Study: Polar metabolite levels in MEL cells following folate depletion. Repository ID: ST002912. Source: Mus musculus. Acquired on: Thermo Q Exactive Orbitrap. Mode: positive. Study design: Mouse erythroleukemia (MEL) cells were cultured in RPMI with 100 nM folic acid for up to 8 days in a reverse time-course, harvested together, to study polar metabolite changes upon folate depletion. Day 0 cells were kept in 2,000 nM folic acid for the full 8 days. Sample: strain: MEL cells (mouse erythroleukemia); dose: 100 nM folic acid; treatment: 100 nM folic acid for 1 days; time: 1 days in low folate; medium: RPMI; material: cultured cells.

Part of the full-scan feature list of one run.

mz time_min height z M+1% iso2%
415.042 10.37 1.1e5 - - -
513.977 10.37 1.0e5 - - -
376.053 10.37 9.4e4 - - -
263.146 10.37 7.6e4 - - -
434.572 10.37 7.5e4 - - -
128.071 10.37 6.9e4 - - -
136.022 10.37 5.9e4 - - -
191.066 10.41 4.2e5 - - -
409.138 10.41 3.3e5 1 21 -
868.137 10.41 3.1e5 1 33 -
282.034 10.41 3.1e5 - - -
214.969 10.41 1.2e5 - - -
173.021 10.41 1.1e5 - - -
242.042 10.41 1.0e5 - - -
290.123 10.41 9.6e4 - - -
148.097 10.41 9.6e4 - - -
407.096 10.41 8.3e4 - - -
371.326 10.41 6.7e4 - - -
492.008 10.43 3.6e5 1 9 -
276.119 10.45 5.7e5 1 11 -
258.662 10.45 1.8e5 - - -
365.113 10.45 1.6e5 - - -
199.021 10.45 9.7e4 - - -
238.180 10.45 7.1e4 - - -
200.128 10.45 6.7e4 - - -
172.116 10.48 2.3e5 - - -
568.184 10.48 1.3e5 - - -
150.112 10.48 9.2e4 - - -
361.135 10.48 8.3e4 - - -
663.452 10.48 7.4e4 - - -
222.097 10.48 6.7e4 - - -
431.384 10.50 1.3e5 - - -
493.108 10.50 8.0e4 - - -
442.185 10.50 5.9e4 - - -
262.103 10.52 4.3e5 1 15 -
210.061 10.52 2.0e5 - - -
204.134 10.52 1.6e5 - - -
332.075 10.52 1.4e5 - - -
297.084 10.52 1.3e5 - - -
89.107 10.52 1.3e5 - - -
347.167 10.52 1.3e5 - - -
346.047 10.52 1.2e5 - - -
730.236 10.52 1.1e5 - - -
233.914 10.52 1.1e5 - - -
708.255 10.52 8.7e4 - - -
262.151 10.52 8.0e4 - - -
275.171 10.52 7.8e4 - - -
230.139 10.52 7.7e4 - - -
257.152 10.52 6.9e4 - - -
303.177 10.52 6.9e4 - - -
331.076 10.52 6.8e4 - - -
214.032 10.52 6.7e4 - - -
232.094 10.52 5.8e4 - - -
371.036 10.54 1.6e5 - - -
263.013 10.54 1.2e5 - - -
475.214 10.54 9.9e4 - - -
298.078 10.54 6.3e4 - - -
137.046 10.56 2.8e5 - - -
245.038 10.56 2.0e5 - - -
271.027 10.56 1.7e5 - - -
231.026 10.56 1.6e5 - - -
248.042 10.56 9.3e4 - - -
233.026 10.56 7.4e4 - - -
259.164 10.56 6.7e4 - - -
172.097 10.56 6.4e4 - - -
278.987 10.56 6.3e4 - - -
232.140 10.60 3.1e5 - - -
187.071 10.60 2.3e5 - - -
235.092 10.60 1.9e5 - - -
255.008 10.60 1.6e5 - - -
251.034 10.60 9.8e4 - - -
428.275 10.60 9.6e4 - - -
232.043 10.60 9.2e4 - - -
214.082 10.60 8.1e4 - - -
236.998 10.60 7.4e4 - - -
156.987 10.60 7.2e4 - - -
287.001 10.60 7.1e4 - - -
210.007 10.60 6.3e4 - - -
288.119 10.62 1.2e5 - - -
447.208 10.62 6.4e4 - - -
409.111 10.64 6.5e5 1 17 -
208.044 10.64 2.0e5 - - -
595.203 10.64 1.4e5 - - -
261.155 10.64 1.3e5 - - -
224.018 10.64 1.1e5 - - -
235.913 10.64 1.0e5 - - -
142.026 10.64 9.9e4 - - -
461.199 10.64 9.7e4 - - -
289.161 10.64 9.5e4 - - -
175.119 10.64 6.6e4 - - -
248.053 10.64 6.6e4 - - -
335.064 10.64 6.3e4 - - -
228.018 10.64 6.2e4 - - -
315.078 10.66 6.9e4 - - -
156.077 10.68 6.8e5 - - -
186.062 10.68 3.0e5 - - -
141.041 10.68 1.2e5 - - -
213.016 10.68 1.1e5 - - -
253.008 10.68 8.9e4 - - -
276.155 10.68 8.7e4 - - -
338.076 10.69 5.4e5 1 11 -
221.077 10.71 5.9e5 - - -
237.108 10.71 4.7e5 - - -
500.023 10.71 2.8e5 - - -
268.103 10.71 1.2e5 - - -
216.098 10.71 1.1e5 - - -
706.369 10.71 1.0e5 - - -
504.965 10.71 9.3e4 1 30 -
233.161 10.71 8.2e4 - - -
329.156 10.71 8.1e4 - - -
319.161 10.71 7.5e4 - - -
305.001 10.71 7.3e4 - - -
284.022 10.71 6.6e4 - - -
484.096 10.73 1.3e5 1 12 -
270.064 10.73 1.2e5 - - -
145.049 10.75 5.3e5 - - -
482.996 10.75 1.5e5 1 7 -
705.939 10.75 8.4e4 - - -
99.044 10.75 8.2e4 - - -
127.039 10.75 8.1e4 - - -
212.032 10.75 6.2e4 - - -
278.063 10.79 3.7e5 - - -
248.087 10.79 2.0e5 - - -
142.948 10.79 1.7e5 - - -
372.238 10.79 1.3e5 - - -
316.284 10.79 6.6e4 - - -
136.022 10.79 6.3e4 - - -
402.978 10.79 6.1e4 - - -
297.242 10.79 5.6e4 - - -
357.055 10.83 3.4e5 1 10 -
109.028 10.83 2.8e5 - - -
273.253 10.83 2.3e5 - - -
306.094 10.83 2.3e5 1 4 -
226.180 10.83 2.1e5 - - -
207.005 10.83 2.0e5 - - -
223.075 10.83 1.8e5 - - -
176.961 10.83 1.5e5 - - -
253.103 10.83 1.3e5 - - -
708.512 10.83 1.0e5 - - -
380.131 10.83 9.1e4 - - -
298.992 10.83 7.9e4 - - -
149.013 10.83 7.3e4 - - -
285.199 10.83 6.8e4 - - -
237.196 10.83 6.4e4 - - -
356.243 10.83 6.1e4 - - -
388.030 10.85 1.1e5 - - -
171.005 10.87 2.5e5 - - -
617.948 10.87 2.4e5 - - -
318.129 10.87 2.4e5 1 16 -
706.081 10.87 2.2e5 - - -
618.073 10.87 2.1e5 - - -
854.122 10.87 2.1e5 - - -
336.139 10.87 1.2e5 - - -
368.083 10.87 7.8e4 - - -
105.954 10.87 7.3e4 - - -
225.071 10.87 7.2e4 - - -
158.117 10.87 6.9e4 - - -
217.191 10.87 6.8e4 - - -
238.180 10.87 6.3e4 - - -
417.039 10.87 6.0e4 - - -
257.053 10.87 5.7e4 - - -
313.029 10.89 3.6e5 1 5 -
492.241 10.89 5.9e4 - - -
210.076 10.91 1.6e5 - - -
227.175 10.91 7.1e4 - - -
147.065 10.91 6.6e4 - - -
262.040 10.91 6.5e4 - - -
260.196 10.94 4.0e5 1 13 -
290.063 10.94 3.4e5 1 8 -
130.159 10.94 3.0e5 - - -
279.159 10.94 2.8e5 1 24 -
336.105 10.94 1.8e5 - - -
214.002 10.94 1.8e5 - - -
225.016 10.94 1.7e5 - - -
255.027 10.94 1.4e5 - - -
389.130 10.94 1.1e5 - - -
432.129 10.94 1.1e5 - - -
741.903 10.94 9.4e4 - - -
746.096 10.94 7.7e4 - - -
175.060 10.94 7.1e4 - - -
184.133 10.94 6.7e4 - - -
308.074 10.96 1.4e5 - - -
533.999 10.96 1.2e5 - - -
370.020 10.96 1.1e5 - - -
428.106 10.96 7.5e4 - - -
627.948 10.98 7.3e5 1 29 18
444.101 10.98 6.5e5 - - -
643.926 10.98 4.8e5 - - -
218.984 10.98 4.4e5 - - -
551.952 10.98 4.0e5 1 24 -
177.958 10.98 3.6e5 - - -
798.042 10.98 3.1e5 - - -
710.034 10.98 3.0e5 - - -
508.052 10.98 2.9e5 - - -
617.822 10.98 2.7e5 - - -
123.040 10.98 2.7e5 - - -
442.085 10.98 2.6e5 - - -
553.060 10.98 2.6e5 - - -
260.044 10.98 2.3e5 - - -
663.993 10.98 2.1e5 - - -
